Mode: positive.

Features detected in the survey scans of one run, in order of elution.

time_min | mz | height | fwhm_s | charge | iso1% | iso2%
3.58 | 438.246 | 1.2e4 | 1 | - | - | -
3.59 | 123.040 | 1.3e4 | 125 | - | - | -
3.60 | 451.270 | 3.7e4 | 2 | 3 | 71 | -
3.60 | 613.339 | 7.4e3 | 2 | 2 | 58 | -
3.60 | 667.894 | 5.8e4 | 2 | 2 | 63 | -
3.60 | 449.627 | 4.3e4 | 2 | 3 | 59 | -
3.60 | 443.949 | 3.2e4 | 2 | 3 | 69 | -
3.60 | 445.601 | 2.1e4 | 2 | 3 | 65 | -
3.60 | 695.881 | 2.0e4 | 2 | 2 | 73 | -
3.60 | 656.903 | 1.6e4 | 2 | 2 | 64 | -
3.60 | 450.922 | 1.5e4 | 2 | - | - | -
3.60 | 438.271 | 1.4e4 | 2 | 3 | 69 | -
3.60 | 670.375 | 1.3e4 | 2 | - | - | -
3.60 | 476.907 | 1.2e4 | 2 | - | - | -
3.60 | 452.573 | 9.7e3 | 2 | - | - | -
3.60 | 706.869 | 8.5e3 | 2 | 2 | 95 | -
3.60 | 714.854 | 8.2e3 | 2 | 2 | 73 | -
3.60 | 445.246 | 6.3e3 | 2 | - | - | -
3.61 | 607.551 | 7.4e3 | 3 | 2 | 40 | -
3.62 | 689.907 | 5.4e4 | 2 | 2 | 65 | -
3.62 | 464.300 | 5.3e4 | 2 | 3 | 71 | -
3.62 | 465.949 | 5.2e4 | 2 | 3 | 60 | -
3.62 | 458.626 | 3.8e4 | 2 | 3 | 68 | -
3.62 | 460.276 | 2.3e4 | 2 | 3 | 69 | -
3.62 | 467.600 | 1.9e4 | 1 | - | - | -
3.62 | 452.948 | 1.7e4 | 2 | 3 | 65 | -
3.62 | 678.917 | 1.6e4 | 2 | 2 | 81 | -
3.62 | 465.596 | 1.5e4 | 2 | - | - | -
3.62 | 149.060 | 1.5e4 | 2 | - | - | -
3.62 | 467.249 | 1.1e4 | 2 | - | - | -
3.62 | 199.129 | 7.2e3 | 1 | - | - | -
3.63 | 646.573 | 5.8e4 | 2 | 1 | 7 | -
3.63 | 646.321 | 4.1e4 | 3 | 2 | 111 | -
3.63 | 861.425 | 1.4e4 | 2 | 3 | 153 | -
3.63 | 656.060 | 1.0e4 | 2 | 2 | 42 | -
3.63 | 118.065 | 9.8e3 | 59 | - | - | -
3.63 | 525.052 | 7.8e3 | 2 | - | - | -
3.63 | 655.811 | 6.6e3 | 2 | 2 | 109 | -
3.64 | 478.975 | 8.2e4 | 2 | 3 | 66 | -
3.64 | 480.624 | 7.5e4 | 2 | 3 | 56 | -
3.64 | 711.922 | 5.4e4 | 2 | 2 | 63 | -
3.64 | 473.300 | 4.2e4 | 2 | 3 | 68 | -
3.64 | 482.277 | 2.5e4 | 1 | - | - | -
3.64 | 480.273 | 1.7e4 | 2 | - | - | -
3.64 | 714.401 | 1.3e4 | 2 | 2 | 71 | -
3.64 | 700.930 | 1.2e4 | 2 | 2 | 67 | -
3.64 | 481.924 | 1.0e4 | 2 | - | - | -
3.64 | 501.287 | 8.4e3 | 2 | 3 | 70 | -
3.64 | 475.621 | 7.0e3 | 2 | - | - | -
3.65 | 198.185 | 3.7e4 | 191 | - | - | -
3.65 | 474.948 | 2.2e4 | 2 | - | - | -
3.65 | 331.205 | 6.2e3 | 2 | - | - | -
3.66 | 733.936 | 5.5e4 | 2 | 2 | 69 | -
3.66 | 487.973 | 4.2e4 | 2 | 3 | 74 | -
3.66 | 489.627 | 2.6e4 | 2 | 3 | 68 | -
3.66 | 482.297 | 1.9e4 | 2 | - | - | -
3.66 | 496.599 | 1.0e4 | 2 | - | - | -
3.66 | 515.960 | 8.6e3 | 3 | 3 | 70 | -
3.66 | 476.624 | 7.0e3 | 2 | 3 | 67 | -
3.66 | 495.305 | 8.7e4 | 2 | 3 | 67 | -
3.66 | 494.949 | 1.8e4 | 2 | - | - | -
3.66 | 497.289 | 1.8e4 | 1 | - | - | -
3.66 | 736.413 | 1.4e4 | 2 | 2 | 77 | -
3.66 | 722.941 | 9.6e3 | 2 | 2 | 81 | -
3.67 | 497.641 | 8.4e3 | 2 | - | - | -
3.68 | 755.946 | 4.9e4 | 2 | 2 | 72 | -
3.68 | 502.652 | 4.5e4 | 2 | 3 | 74 | -
3.68 | 504.300 | 2.5e4 | 2 | 3 | 67 | -
3.68 | 509.623 | 1.6e4 | 2 | - | - | -
3.68 | 758.420 | 1.3e4 | 2 | 2 | 79 | -
3.68 | 884.676 | 1.1e4 | 2 | - | - | -
3.68 | 737.403 | 1.1e4 | 3 | - | - | -
3.68 | 511.278 | 1.1e4 | 2 | - | - | -
3.68 | 491.297 | 9.0e3 | 2 | 3 | 71 | -
3.68 | 737.235 | 8.9e3 | 2 | 3 | 98 | -
3.68 | 884.478 | 8.4e3 | 3 | - | - | -
3.68 | 272.936 | 8.2e3 | 3 | - | - | -
3.68 | 884.882 | 8.1e3 | 3 | - | - | -
3.68 | 530.637 | 9.7e3 | 2 | 3 | 77 | -
3.68 | 885.076 | 6.2e3 | 3 | - | - | -
3.69 | 142.976 | 3.5e4 | 100 | - | - | -
3.69 | 545.645 | 8.4e3 | 2 | - | - | -
3.70 | 775.483 | 9.8e4 | 2 | 2 | 79 | -
3.70 | 777.959 | 4.8e4 | 2 | 2 | 69 | -
3.70 | 517.326 | 4.3e4 | 2 | 3 | 79 | -
3.70 | 526.639 | 2.6e4 | 1 | - | - | -
3.70 | 518.976 | 2.3e4 | 2 | 3 | 72 | -
3.70 | 524.298 | 1.8e4 | 2 | - | - | -
3.70 | 780.441 | 1.3e4 | 2 | 2 | 81 | -
3.70 | 525.953 | 9.3e3 | 3 | - | - | -
3.70 | 272.933 | 9.0e3 | 18 | - | - | -
3.70 | 505.975 | 8.8e3 | 2 | 3 | 74 | -
3.70 | 766.965 | 6.8e3 | 2 | 2 | 100 | -
3.70 | 546.963 | 6.5e3 | 2 | - | - | -
3.72 | 797.495 | 9.5e4 | 2 | 2 | 73 | -
3.72 | 532.004 | 4.8e4 | 2 | 3 | 73 | -
3.72 | 799.972 | 4.6e4 | 2 | 2 | 84 | -
3.72 | 533.648 | 2.3e4 | 1 | 3 | 78 | -
3.72 | 538.975 | 1.6e4 | 2 | - | - | -
3.72 | 802.450 | 1.3e4 | 2 | 2 | 78 | -
3.72 | 540.627 | 1.0e4 | 2 | - | - | -
3.72 | 520.646 | 9.1e3 | 2 | 3 | 81 | -
3.72 | 544.651 | 7.0e3 | 2 | 3 | 81 | -
3.72 | 559.988 | 1.1e4 | 2 | 3 | 84 | -
3.73 | 819.508 | 8.0e4 | 2 | 2 | 84 | -
3.73 | 546.679 | 4.6e4 | 2 | 3 | 88 | -
3.73 | 821.986 | 4.4e4 | 2 | 2 | 73 | -
3.73 | 130.967 | 2.3e4 | 126 | - | - | -
3.73 | 824.462 | 1.4e4 | 2 | 2 | 72 | -
3.73 | 559.324 | 6.6e3 | 2 | 3 | 89 | -
3.74 | 548.327 | 2.1e4 | 2 | 3 | 83 | -
3.74 | 553.652 | 1.4e4 | 2 | - | - | -
3.74 | 535.324 | 1.1e4 | 2 | 3 | 82 | -
3.74 | 574.997 | 8.5e3 | 3 | 3 | 55 | -
3.74 | 555.303 | 8.2e3 | 2 | - | - | -
3.74 | 576.317 | 7.3e3 | 2 | 3 | 72 | -
3.74 | 337.226 | 1.1e4 | 2 | - | - | -
3.75 | 568.326 | 1.4e4 | 2 | - | - | -
3.75 | 569.976 | 8.7e3 | 2 | - | - | -
3.75 | 574.002 | 7.3e3 | 2 | 3 | 95 | -
3.75 | 841.523 | 8.5e4 | 2 | 2 | 80 | -
3.75 | 570.335 | 4.5e4 | 2 | 3 | 83 | -
3.75 | 561.352 | 4.4e4 | 2 | 3 | 87 | -
3.75 | 843.994 | 4.3e4 | 2 | 2 | 79 | -
3.75 | 563.001 | 2.0e4 | 2 | 3 | 85 | -
3.75 | 589.337 | 1.2e4 | 2 | 3 | 77 | -
3.75 | 550.000 | 1.1e4 | 2 | 3 | 75 | -
3.75 | 572.321 | 7.9e3 | 3 | - | - | -
3.76 | 326.085 | 1.5e4 | 2 | - | - | -
3.76 | 846.474 | 1.1e4 | 2 | 2 | 100 | -
3.76 | 577.680 | 2.0e4 | 2 | 3 | 71 | -
3.76 | 868.488 | 1.3e4 | 2 | 2 | 83 | -
3.76 | 442.021 | 9.0e3 | 2 | - | - | -
3.76 | 437.765 | 8.8e3 | 2 | 2 | 32 | -
3.76 | 443.002 | 7.2e3 | 2 | - | - | -
3.76 | 577.037 | 6.5e3 | 2 | - | - | -
3.76 | 590.332 | 6.2e3 | 2 | - | - | -
3.77 | 863.534 | 7.5e4 | 2 | 2 | 83 | -
3.77 | 866.012 | 3.9e4 | 2 | 2 | 82 | -
3.77 | 564.673 | 1.2e4 | 2 | 3 | 86 | -
3.77 | 583.004 | 1.1e4 | 2 | - | - | -
3.77 | 588.681 | 9.4e3 | 2 | - | - | -
3.77 | 604.348 | 9.1e3 | 2 | - | - | -
3.77 | 576.032 | 3.2e4 | 3 | 3 | 123 | -
3.77 | 921.678 | 8.8e3 | 2 | - | - | -
3.78 | 761.913 | 5.1e4 | 2 | 1 | 4 | -
3.78 | 914.092 | 5.1e4 | 2 | 1 | 6 | -
3.78 | 914.291 | 4.6e4 | 2 | - | - | -
3.78 | 590.699 | 3.7e4 | 2 | 3 | 96 | -
3.78 | 888.025 | 3.7e4 | 2 | 2 | 87 | -
3.78 | 913.891 | 3.6e4 | 2 | 1 | 20 | -
3.78 | 761.745 | 3.6e4 | 2 | 3 | 120 | -
3.78 | 762.247 | 3.1e4 | 2 | - | - | -
3.78 | 914.495 | 2.8e4 | 3 | - | - | -
3.78 | 761.580 | 2.1e4 | 3 | 1 | 51 | -
3.78 | 592.351 | 1.7e4 | 2 | 3 | 93 | -
3.78 | 914.691 | 1.6e4 | 2 | - | - | -
3.78 | 453.279 | 1.4e4 | 2 | - | - | -
3.78 | 913.690 | 1.4e4 | 2 | - | - | -
3.78 | 890.502 | 1.3e4 | 2 | 2 | 83 | -
3.78 | 768.238 | 1.3e4 | 3 | - | - | -
3.78 | 579.349 | 9.6e3 | 2 | 3 | 113 | -
3.78 | 768.068 | 8.9e3 | 2 | 3 | 115 | -
3.78 | 921.880 | 8.8e3 | 3 | - | - | -
3.78 | 447.536 | 7.9e3 | 2 | - | - | -
3.78 | 921.482 | 7.3e3 | 2 | 1 | 24 | -
3.78 | 768.570 | 7.2e3 | 3 | - | - | -
3.78 | 885.548 | 7.4e4 | 2 | 2 | 85 | -
3.78 | 599.684 | 4.3e4 | 1 | - | - | -
3.78 | 453.027 | 1.9e4 | 2 | 2 | 35 | -
3.78 | 448.770 | 1.5e4 | 3 | 2 | 41 | -
3.78 | 454.265 | 1.4e4 | 1 | - | - | -
3.78 | 449.021 | 1.2e4 | 2 | - | - | -
3.78 | 452.766 | 9.6e3 | 2 | - | - | -
3.78 | 601.336 | 9.5e3 | 2 | - | - | -
3.78 | 454.003 | 9.2e3 | 2 | - | - | -
3.78 | 603.690 | 7.7e3 | 2 | - | - | -
3.78 | 922.081 | 7.1e3 | 3 | - | - | -
3.78 | 448.507 | 6.8e3 | 2 | - | - | -
3.79 | 907.559 | 6.7e4 | 2 | 2 | 91 | -
3.79 | 910.038 | 3.9e4 | 2 | 2 | 82 | -
3.79 | 605.379 | 3.5e4 | 2 | 3 | 103 | -
3.79 | 459.778 | 2.0e4 | 2 | 2 | 43 | -
3.79 | 462.800 | 1.5e4 | 2 | 2 | 48 | -
3.79 | 458.546 | 1.3e4 | 2 | - | - | -
3.79 | 385.146 | 1.3e4 | 2 | - | - | -
3.79 | 463.050 | 1.2e4 | 2 | - | - | -
3.79 | 594.026 | 1.0e4 | 2 | 3 | 82 | -
3.79 | 465.010 | 9.7e3 | 2 | - | - | -
3.79 | 618.028 | 7.6e3 | 2 | 3 | 95 | -
3.80 | 614.695 | 3.5e4 | 1 | - | - | -
3.80 | 464.033 | 2.9e4 | 2 | 2 | 39 | -
3.80 | 464.289 | 2.3e4 | 2 | - | - | -
3.80 | 465.273 | 1.8e4 | 1 | - | - | -
3.80 | 460.031 | 1.7e4 | 2 | - | - | -
3.80 | 607.028 | 1.6e4 | 2 | 3 | 81 | -
3.80 | 458.793 | 1.3e4 | 2 | - | - | -
3.80 | 463.772 | 1.2e4 | 2 | - | - | -
3.80 | 912.515 | 1.1e4 | 2 | 2 | 93 | -
3.80 | 465.781 | 6.4e3 | 2 | - | - | -
3.80 | 158.961 | 7.6e3 | 124 | - | - | -
3.80 | 616.350 | 7.4e3 | 2 | - | - | -
3.80 | 459.521 | 6.5e3 | 2 | - | - | -
3.81 | 929.574 | 6.1e4 | 2 | 2 | 91 | -
3.81 | 475.042 | 4.6e4 | 2 | 2 | 42 | -
3.81 | 475.292 | 3.7e4 | 2 | - | - | -
3.81 | 932.053 | 3.5e4 | 2 | 2 | 95 | -
3.81 | 620.053 | 3.2e4 | 2 | 3 | 99 | -
3.81 | 473.808 | 2.8e4 | 2 | 2 | 44 | -
3.81 | 476.282 | 2.5e4 | 2 | 2 | 39 | -
3.81 | 474.057 | 2.4e4 | 2 | - | - | -
3.81 | 470.786 | 2.4e4 | 2 | 2 | 43 | -
3.81 | 469.550 | 2.2e4 | 2 | 2 | 52 | -
3.81 | 469.800 | 2.0e4 | 2 | - | - | -
3.81 | 471.039 | 1.9e4 | 3 | - | - | -
3.81 | 474.780 | 1.6e4 | 2 | - | - | -
3.81 | 621.703 | 1.5e4 | 2 | 3 | 84 | -
3.81 | 476.016 | 1.1e4 | 2 | - | - | -
3.81 | 608.702 | 9.9e3 | 2 | 3 | 96 | -
3.81 | 632.702 | 8.3e3 | 2 | 3 | 74 | -
3.81 | 732.553 | 7.9e3 | 17 | - | - | -
3.81 | 631.015 | 6.9e3 | 2 | - | - | -
3.81 | 124.086 | 6.3e3 | 61 | - | - | -
3.82 | 934.526 | 1.3e4 | 2 | 2 | 76 | -
3.82 | 477.523 | 8.6e3 | 2 | 2 | 33 | -
3.82 | 648.039 | 7.6e3 | 2 | 3 | 89 | -
3.82 | 470.517 | 6.5e3 | 2 | - | - | -
3.82 | 634.726 | 2.7e4 | 2 | 1 | 27 | -
3.82 | 758.567 | 9.6e3 | 17 | 1 | 46 | -
3.82 | 472.287 | 7.6e3 | 2 | - | - | -
3.82 | 637.049 | 6.8e3 | 1 | - | - | -
3.83 | 951.584 | 6.0e4 | 2 | 2 | 89 | -
3.83 | 486.049 | 5.7e4 | 2 | 2 | 47 | -
3.83 | 486.302 | 5.0e4 | 2 | - | - | -
3.83 | 484.814 | 4.1e4 | 2 | 2 | 49 | -
3.83 | 485.066 | 3.9e4 | 2 | - | - | -
3.83 | 643.714 | 3.3e4 | 3 | - | - | -
3.83 | 954.064 | 3.2e4 | 2 | 2 | 103 | -
3.83 | 635.069 | 3.0e4 | 3 | - | - | -
3.83 | 481.791 | 2.9e4 | 2 | 2 | 51 | -
3.83 | 487.539 | 2.7e4 | 1 | - | - | -
3.83 | 480.556 | 2.6e4 | 2 | 2 | 48 | -
3.83 | 482.043 | 2.4e4 | 2 | - | - | -
3.83 | 480.806 | 2.4e4 | 2 | - | - | -
3.83 | 485.310 | 2.2e4 | 2 | - | - | -
3.83 | 635.400 | 1.6e4 | 3 | - | - | -
3.83 | 956.539 | 1.2e4 | 2 | 2 | 97 | -
3.83 | 636.383 | 1.2e4 | 2 | - | - | -
3.83 | 487.025 | 1.2e4 | 2 | - | - | -
3.83 | 488.527 | 1.0e4 | 3 | 2 | 39 | -
3.83 | 623.374 | 9.3e3 | 2 | 3 | 102 | -
3.83 | 486.799 | 9.3e3 | 2 | - | - | -
3.83 | 501.544 | 8.8e3 | 2 | - | - | -
3.83 | 503.031 | 8.4e3 | 2 | - | - | -
3.83 | 488.777 | 8.4e3 | 2 | - | - | -
3.83 | 481.524 | 8.2e3 | 2 | - | - | -
3.83 | 645.363 | 8.1e3 | 3 | - | - | -
3.83 | 501.795 | 8.0e3 | 1 | - | - | -
3.83 | 844.047 | 7.4e3 | 2 | - | - | -
3.83 | 844.454 | 7.0e3 | 2 | - | - | -
3.83 | 647.376 | 6.4e3 | 2 | 3 | 97 | -
3.83 | 485.787 | 1.3e4 | 2 | - | - | -
3.83 | 844.243 | 6.9e3 | 3 | - | - | -
3.83 | 662.719 | 6.7e3 | 3 | 3 | 69 | -
3.84 | 656.733 | 1.0e5 | 2 | 3 | 95 | -
3.84 | 497.055 | 7.5e4 | 2 | 2 | 46 | -
3.84 | 497.311 | 6.8e4 | 2 | - | - | -
3.84 | 496.070 | 6.0e4 | 2 | - | - | -
3.84 | 973.598 | 5.6e4 | 2 | 2 | 96 | -
3.84 | 498.297 | 3.5e4 | 1 | - | - | -
3.84 | 491.561 | 3.1e4 | 2 | 2 | 44 | -
3.84 | 976.077 | 3.1e4 | 2 | 2 | 97 | -
3.84 | 493.049 | 3.0e4 | 2 | - | - | -
3.84 | 492.796 | 3.0e4 | 3 | 2 | 52 | -
3.84 | 978.553 | 1.3e4 | 2 | 2 | 95 | -
3.84 | 498.031 | 1.3e4 | 2 | - | - | -
3.84 | 497.811 | 1.2e4 | 2 | - | - | -
3.84 | 496.572 | 1.1e4 | 1 | - | - | -
3.84 | 512.802 | 8.9e3 | 1 | - | - | -
3.84 | 660.372 | 8.2e3 | 2 | - | - | -
3.84 | 499.782 | 8.1e3 | 2 | - | - | -
3.84 | 660.029 | 7.0e3 | 2 | - | - | -
3.84 | 662.054 | 6.6e3 | 2 | - | - | -
3.84 | 495.822 | 5.9e4 | 2 | 2 | 54 | -
3.84 | 491.814 | 3.3e4 | 2 | - | - | -
3.84 | 658.390 | 3.0e4 | 2 | - | - | -
3.84 | 649.404 | 2.5e4 | 2 | 3 | 112 | -
3.84 | 499.535 | 1.1e4 | 3 | 2 | 62 | -
3.84 | 512.550 | 1.0e4 | 2 | - | - | -
3.84 | 651.054 | 1.0e4 | 2 | 3 | 112 | -
3.84 | 638.050 | 7.0e3 | 2 | 3 | 116 | -
3.85 | 494.294 | 1.3e4 | 3 | - | - | -
3.85 | 81.521 | 1.3e4 | 98 | - | - | -
3.85 | 508.818 | 1.3e4 | 2 | - | - | -
3.85 | 507.800 | 1.3e4 | 2 | - | - | -
3.85 | 677.066 | 6.4e3 | 2 | 3 | 97 | -
3.85 | 508.313 | 8.9e4 | 2 | - | - | -
3.85 | 508.064 | 8.1e4 | 2 | 2 | 55 | -
3.85 | 507.078 | 7.3e4 | 2 | - | - | -
3.85 | 506.829 | 7.1e4 | 2 | 2 | 59 | -
3.85 | 995.614 | 5.2e4 | 2 | 2 | 102 | -
3.85 | 509.303 | 4.0e4 | 2 | 2 | 49 | -
3.85 | 502.820 | 3.7e4 | 2 | - | - | -
3.85 | 504.059 | 3.4e4 | 2 | - | - | -
3.85 | 502.571 | 3.4e4 | 2 | 2 | 56 | -
3.85 | 503.803 | 3.1e4 | 2 | 2 | 53 | -
3.85 | 998.089 | 2.9e4 | 2 | 2 | 98 | -
3.85 | 664.078 | 2.2e4 | 2 | 3 | 102 | -
3.85 | 673.731 | 1.3e4 | 2 | - | - | -
3.85 | 507.575 | 1.3e4 | 2 | - | - | -
3.85 | 509.037 | 1.2e4 | 2 | - | - | -
3.85 | 510.539 | 1.1e4 | 2 | 2 | 46 | -
3.85 | 510.789 | 1.1e4 | 2 | - | - | -
3.85 | 523.806 | 1.1e4 | 2 | - | - | -
3.85 | 523.562 | 9.7e3 | 2 | 2 | 64 | -
3.85 | 503.315 | 7.7e3 | 2 | - | - | -
3.85 | 503.536 | 7.6e3 | 2 | - | - | -
3.85 | 652.726 | 7.5e3 | 2 | 3 | 91 | -
3.85 | 675.041 | 7.3e3 | 2 | - | - | -
3.85 | 525.293 | 6.4e3 | 2 | - | - | -
3.86 | 671.405 | 7.4e4 | 3 | 3 | 118 | -
3.86 | 673.064 | 2.6e4 | 3 | - | - | -
3.86 | 665.730 | 9.2e3 | 2 | 3 | 98 | -
3.86 | 674.720 | 7.3e3 | 2 | - | - | -
3.86 | 782.569 | 6.2e3 | 8 | - | - | -
3.86 | 686.081 | 9.3e4 | 2 | 3 | 93 | -
3.86 | 519.068 | 9.2e4 | 2 | 2 | 53 | -
3.86 | 519.319 | 8.9e4 | 2 | - | - | -
3.86 | 518.084 | 8.7e4 | 2 | - | - | -
3.86 | 517.833 | 8.0e4 | 2 | 2 | 57 | -
3.86 | 513.826 | 3.5e4 | 2 | - | - | -
3.86 | 513.577 | 3.3e4 | 2 | 2 | 53 | -
3.86 | 515.062 | 2.9e4 | 2 | - | - | -
3.86 | 519.821 | 1.7e4 | 2 | - | - | -
3.86 | 518.583 | 1.7e4 | 2 | - | - | -
3.86 | 534.811 | 1.3e4 | 2 | - | - | -
3.86 | 520.042 | 1.1e4 | 2 | - | - | -
3.86 | 521.062 | 8.3e3 | 2 | - | - | -
3.86 | 680.402 | 8.0e3 | 3 | - | - | -
3.86 | 514.541 | 7.7e3 | 3 | - | - | -
3.86 | 689.386 | 7.7e3 | 3 | 3 | 81 | -
3.86 | 514.329 | 6.7e3 | 2 | - | - | -
3.86 | 691.398 | 6.6e3 | 2 | - | - | -
3.86 | 866.864 | 6.4e3 | 2 | - | - | -
3.87 | 520.310 | 4.3e4 | 2 | 2 | 52 | -
3.87 | 520.562 | 4.1e4 | 1 | - | - | -
3.87 | 514.811 | 3.0e4 | 2 | 2 | 53 | -
3.87 | 688.076 | 2.6e4 | 3 | - | - | -
3.87 | 678.755 | 2.0e4 | 2 | 3 | 107 | -
3.87 | 521.547 | 1.4e4 | 2 | 2 | 41 | -
3.87 | 521.795 | 1.1e4 | 2 | - | - | -
3.87 | 685.766 | 7.8e3 | 2 | - | - | -
3.87 | 536.302 | 6.8e3 | 2 | - | - | -
3.87 | 530.825 | 2.1e4 | 2 | - | - | -
3.87 | 516.312 | 1.3e4 | 3 | - | - | -
3.87 | 693.432 | 1.2e4 | 2 | 3 | 149 | -
3.87 | 255.942 | 1.1e4 | 4 | - | - | -
3.87 | 532.067 | 9.2e3 | 2 | - | - | -
3.87 | 546.066 | 6.9e3 | 2 | - | - | -
3.87 | 525.546 | 6.7e3 | 3 | - | - | -
3.87 | 516.568 | 6.2e3 | 2 | - | - | -
3.88 | 529.091 | 1.0e5 | 2 | - | - | -
3.88 | 528.838 | 8.9e4 | 2 | 2 | 64 | -
3.88 | 700.758 | 7.1e4 | 2 | 3 | 102 | -
3.88 | 531.318 | 4.6e4 | 2 | - | - | -
3.88 | 531.570 | 4.4e4 | 1 | - | - | -
3.88 | 524.833 | 3.5e4 | 2 | - | - | -
3.88 | 524.583 | 3.2e4 | 2 | 2 | 65 | -
3.88 | 525.821 | 2.8e4 | 2 | 2 | 60 | -
3.88 | 526.073 | 2.6e4 | 2 | 1 | 41 | -
3.88 | 529.591 | 2.3e4 | 2 | - | - | -
3.88 | 702.408 | 2.1e4 | 2 | - | - | -
3.88 | 529.816 | 1.7e4 | 2 | - | - | -
3.88 | 532.552 | 1.5e4 | 2 | 2 | 44 | -
3.88 | 545.818 | 1.5e4 | 2 | - | - | -
3.88 | 545.572 | 1.3e4 | 2 | - | - | -
3.88 | 531.050 | 1.1e4 | 2 | - | - | -
3.88 | 547.311 | 7.4e3 | 2 | - | - | -
3.88 | 525.334 | 7.2e3 | 2 | - | - | -
3.88 | 536.820 | 2.7e4 | 2 | 2 | 62 | -
3.88 | 702.752 | 2.1e4 | 2 | - | - | -
3.88 | 536.555 | 7.7e3 | 3 | - | - | -
3.88 | 139.987 | 7.6e3 | 107 | - | - | -
3.89 | 713.780 | 9.1e4 | 2 | 3 | 116 | -
3.89 | 541.581 | 7.0e4 | 2 | - | - | -
3.89 | 715.432 | 6.3e4 | 2 | 3 | 105 | -
3.89 | 542.324 | 5.5e4 | 2 | - | - | -
3.89 | 537.076 | 3.1e4 | 2 | - | - | -
3.89 | 540.598 | 2.5e4 | 2 | - | - | -
3.89 | 717.087 | 1.8e4 | 3 | 3 | 113 | -
3.89 | 543.559 | 1.5e4 | 3 | 2 | 56 | -
3.89 | 708.440 | 1.4e4 | 2 | 3 | 72 | -
3.89 | 556.576 | 1.4e4 | 2 | 2 | 62 | -
3.89 | 556.827 | 1.3e4 | 1 | - | - | -
3.89 | 542.057 | 1.3e4 | 2 | - | - | -
3.89 | 546.310 | 6.6e3 | 3 | - | - | -
3.89 | 535.588 | 3.5e4 | 2 | 2 | 66 | -
3.89 | 541.838 | 2.4e4 | 2 | - | - | -
3.89 | 543.812 | 1.5e4 | 2 | - | - | -
3.89 | 540.810 | 1.1e4 | 2 | - | - | -
